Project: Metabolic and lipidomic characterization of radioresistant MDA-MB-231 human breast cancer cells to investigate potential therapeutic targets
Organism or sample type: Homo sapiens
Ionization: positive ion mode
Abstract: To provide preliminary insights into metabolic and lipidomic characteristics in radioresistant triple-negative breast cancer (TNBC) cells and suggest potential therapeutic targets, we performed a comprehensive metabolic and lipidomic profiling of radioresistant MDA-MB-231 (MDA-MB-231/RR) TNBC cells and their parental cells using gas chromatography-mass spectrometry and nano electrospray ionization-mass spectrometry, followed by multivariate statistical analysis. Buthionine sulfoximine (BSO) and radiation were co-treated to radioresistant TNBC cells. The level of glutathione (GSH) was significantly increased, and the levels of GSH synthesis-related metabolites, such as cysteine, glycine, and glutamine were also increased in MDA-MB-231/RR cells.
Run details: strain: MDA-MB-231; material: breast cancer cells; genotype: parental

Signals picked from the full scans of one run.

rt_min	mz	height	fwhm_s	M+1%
1.32	827.3	1.7e4	3	-
1.32	747.9	1.7e4	1	-
1.32	794.8	2.5e4	3	-
1.32	943.8	2.1e4	8	-
1.32	1042.0	2.0e4	6	79
1.32	592.7	2.5e4	2	-
1.32	816.0	2.0e4	8	-
1.32	616.7	1.9e4	5	-
1.32	703.8	1.7e4	1	-
1.32	613.0	1.6e4	9	-
1.32	601.0	2.0e4	2	-
1.32	1031.7	1.9e4	1	-
1.32	959.7	1.6e4	2	-
1.33	594.3	3.1e4	10	-
1.33	609.6	2.7e4	24	-
1.33	1035.6	2.5e4	3	-
1.33	770.5	1.9e4	4	-
1.33	624.2	1.8e4	4	-
1.33	1069.8	1.6e4	3	-
1.33	842.8	1.6e4	2	-
1.33	1031.2	1.6e4	3	102
1.33	578.0	2.9e4	4	-
1.33	703.4	2.5e4	10	69
1.33	1041.6	2.1e4	6	75
1.33	1156.7	1.9e4	5	-
1.33	822.3	1.9e4	6	-
1.33	813.7	1.7e4	5	-
1.33	609.0	2.1e4	4	-
1.33	823.8	1.9e4	6	-
1.33	1086.4	1.7e4	1	-
1.33	1044.2	1.6e4	1	66
1.33	1027.6	1.6e4	3	-
1.33	734.5	3.2e4	2	-
1.33	609.7	2.8e4	10	-
1.33	534.9	1.8e4	3	-
1.33	611.0	3.0e4	6	-
1.33	832.1	2.3e4	6	-
1.33	687.6	1.8e4	2	-
1.33	754.5	1.7e4	5	-
1.33	1130.2	1.6e4	1	-
1.34	720.8	3.2e4	2	-
1.34	768.5	2.4e4	4	-
1.34	944.0	2.2e4	4	-
1.34	563.9	2.1e4	2	-
1.34	795.6	2.0e4	14	-
1.34	601.2	1.9e4	1	-
1.34	1043.3	1.9e4	3	-
1.34	680.0	1.7e4	4	-
1.34	670.5	1.7e4	2	-
1.34	1024.9	1.6e4	1	-
1.34	585.1	3.1e4	9	-
1.34	733.1	2.6e4	2	-
1.34	814.4	2.3e4	7	-
1.34	480.6	2.2e4	2	-
1.34	823.8	2.1e4	5	-
1.34	1033.5	2.1e4	2	-
1.34	575.3	1.8e4	6	-
1.34	580.7	1.7e4	3	-
1.34	598.5	1.6e4	4	-
1.34	1062.4	1.6e4	2	-
1.34	1037.0	3.0e4	10	-
1.34	782.8	2.9e4	1	-
1.34	818.1	2.7e4	4	-
1.34	815.3	2.4e4	9	-
1.34	703.1	2.0e4	3	-
1.34	744.5	1.9e4	8	65
1.34	831.4	1.6e4	1	-
1.34	985.4	3.0e4	4	-
1.34	1169.4	2.4e4	9	-
1.34	794.4	2.2e4	3	-
1.34	782.2	2.1e4	1	-
1.34	1039.6	2.0e4	6	86
1.34	781.5	1.7e4	6	-
1.34	759.8	2.9e4	2	-
1.34	769.3	2.1e4	7	-
1.34	744.2	2.0e4	1	-
1.34	1043.9	1.9e4	4	-
1.34	1041.1	1.8e4	2	-
1.34	598.9	1.8e4	11	-
1.34	793.5	1.7e4	3	-
1.34	590.7	1.7e4	2	-
1.34	581.1	1.6e4	2	-
1.35	896.4	2.5e4	10	-
1.35	593.7	1.9e4	5	-
1.35	792.6	1.8e4	8	-
1.35	592.0	1.6e4	3	-
1.35	762.5	3.3e4	8	-
1.35	1014.4	2.6e4	1	-
1.35	810.5	2.4e4	5	-
1.35	677.0	2.0e4	4	-
1.35	735.6	1.9e4	5	-
1.35	686.2	1.7e4	7	-
1.35	768.5	3.3e4	4	-
1.35	1168.4	2.5e4	2	-
1.35	1037.2	2.2e4	8	-
1.35	533.2	2.0e4	4	-
1.35	584.5	1.6e4	1	-
1.35	1168.4	2.6e4	11	-
1.35	718.7	2.4e4	1	-
1.35	537.3	1.7e4	3	-
1.35	671.8	1.6e4	2	-
1.35	813.2	2.0e4	3	-
1.35	986.0	2.0e4	7	-
1.35	685.2	1.9e4	1	-
1.35	834.8	1.8e4	2	-
1.35	836.7	1.8e4	2	-
1.35	780.6	1.7e4	6	-
1.36	594.9	3.5e4	11	-
1.36	801.7	3.3e4	2	-
1.36	808.6	2.7e4	12	-
1.36	833.2	2.3e4	6	-
1.36	822.7	2.2e4	3	-
1.36	644.3	2.0e4	1	-
1.36	766.4	1.9e4	14	-
1.36	685.0	1.9e4	6	-
1.36	835.1	1.9e4	2	85
1.36	814.0	1.7e4	4	-
1.36	677.3	1.7e4	1	-
1.36	805.0	2.8e4	2	-
1.36	562.5	2.3e4	1	-
1.36	842.3	1.8e4	1	-
1.36	533.1	1.6e4	4	-
1.36	1031.9	1.6e4	2	-
1.36	799.6	2.4e4	8	-
1.36	944.3	1.7e4	8	81
1.36	733.5	3.5e4	4	-
1.36	704.5	2.4e4	10	-
1.36	617.0	1.6e4	3	-
1.37	790.1	2.6e4	7	-
1.37	895.4	2.5e4	4	-
1.37	1168.8	1.9e4	2	-
1.37	823.5	1.8e4	2	-
1.37	1045.7	1.7e4	1	-
1.37	754.5	1.7e4	7	-
1.37	840.2	1.6e4	4	-
1.37	718.2	1.6e4	2	-
1.37	706.6	2.5e4	3	-
1.37	746.9	2.2e4	1	-
1.37	944.9	1.7e4	1	-
1.37	1156.8	1.6e4	3	-
1.37	734.5	3.4e4	4	61
1.37	1016.3	2.5e4	1	-
1.37	796.5	2.3e4	3	-
1.37	718.7	2.1e4	2	-
1.37	825.0	1.9e4	6	-
1.37	628.0	1.7e4	2	-
1.37	671.1	1.6e4	6	-
1.37	748.7	1.6e4	1	-
1.37	625.9	1.6e4	4	-
1.37	680.0	1.6e4	7	-
1.37	704.7	2.9e4	2	-
1.37	985.4	2.8e4	4	65
1.37	537.2	2.1e4	10	-
1.37	796.3	2.0e4	3	-
1.37	684.0	2.0e4	5	-
1.37	778.5	1.8e4	4	-
1.37	814.4	1.8e4	1	-
1.37	807.5	1.7e4	3	-
1.37	1042.3	1.7e4	6	-
1.37	1062.6	1.6e4	5	-
1.37	790.2	2.5e4	8	-
1.37	1036.6	2.2e4	2	-
1.37	806.9	1.9e4	3	-
1.37	921.8	1.6e4	1	-
1.38	704.2	2.2e4	2	-
1.38	719.9	2.1e4	7	-
1.38	1169.1	2.0e4	2	-
1.38	1008.6	1.9e4	4	-
1.38	1038.4	1.7e4	6	-
1.38	798.0	1.6e4	1	-
1.38	811.1	1.6e4	4	-
1.38	523.2	1.6e4	2	-
1.38	580.0	1.6e4	4	-
1.38	840.6	1.6e4	1	-
1.38	895.7	3.0e4	6	-
1.38	608.8	2.5e4	13	-
1.38	748.5	2.3e4	5	-
1.38	1039.3	2.2e4	5	-
1.38	823.3	2.1e4	10	-
1.38	1041.7	2.0e4	9	74
1.38	1034.8	1.8e4	5	-
1.38	686.1	1.7e4	4	-
1.38	772.3	1.7e4	2	-
1.38	987.4	1.6e4	4	-
1.38	685.4	1.6e4	1	-
1.38	820.7	2.8e4	3	-
1.38	774.7	2.4e4	8	-
1.38	1037.0	2.4e4	2	-
1.38	576.4	2.2e4	5	-
1.38	824.4	2.1e4	8	-
1.38	824.8	2.1e4	10	-
1.38	818.1	3.4e4	3	-
1.38	814.8	2.6e4	3	-
1.38	773.2	2.0e4	3	-
1.38	1069.9	1.9e4	1	-
1.38	614.9	1.9e4	7	-
1.38	809.8	1.9e4	1	-
1.38	631.0	1.6e4	7	-
1.38	721.3	2.3e4	3	-
1.38	809.6	2.1e4	7	-
